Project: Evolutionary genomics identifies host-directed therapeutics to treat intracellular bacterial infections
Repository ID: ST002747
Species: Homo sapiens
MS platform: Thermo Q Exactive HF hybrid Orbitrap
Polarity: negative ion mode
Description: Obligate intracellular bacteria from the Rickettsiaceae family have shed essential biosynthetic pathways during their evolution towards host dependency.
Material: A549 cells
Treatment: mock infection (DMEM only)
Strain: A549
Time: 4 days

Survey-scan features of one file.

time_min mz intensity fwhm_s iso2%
5.02 868.4934 2.5e5 2 -
5.02 703.5524 1.9e5 5 -
5.03 1517.1285 4.7e5 5 -
5.03 772.5486 2.4e5 6 -
5.03 1519.1313 2.2e5 2 -
5.03 353.3424 1.9e5 4 -
5.03 1504.1139 2.3e5 3 -
5.04 651.5212 3.5e5 14 -
5.05 734.5352 7.5e5 10 -
5.05 1447.1206 7.5e5 3 34
5.05 1457.6420 4.9e5 3 -
5.05 1447.6177 3.6e5 3 -
5.05 1518.1290 3.3e5 4 -
5.05 758.5355 2.5e5 8 -
5.05 926.5863 2.0e5 6 -
5.06 694.4829 6.8e5 5 -
5.06 764.5152 4.3e5 2 -
5.06 1464.6511 3.5e5 2 -
5.06 1505.1248 2.6e5 4 -
5.06 737.5361 2.2e5 3 -
5.06 1503.1113 3.4e5 4 -
5.06 761.9631 3.4e5 3 -
5.06 747.9377 2.0e5 3 -
5.07 761.1869 2.7e5 2 -
5.08 1590.1305 6.4e5 3 59
5.08 1564.1182 5.7e5 2 -
5.08 843.5862 3.8e5 6 -
5.08 760.5463 5.1e5 2 -
5.09 774.5661 5.5e5 2 -
5.10 301.7859 8.5e5 3 -
5.10 294.1789 8.2e5 1 -
5.11 748.5299 1.7e6 1 -
5.20 824.5826 7.8e5 3 -
5.21 880.2051 7.0e5 3 -
5.21 1505.0926 4.3e5 2 -
5.23 254.2207 4.7e5 2 -
5.23 775.5524 9.8e5 4 -
5.23 892.5820 8.8e5 5 -
5.23 895.0232 6.8e5 5 -
5.24 888.6502 1.5e6 4 -
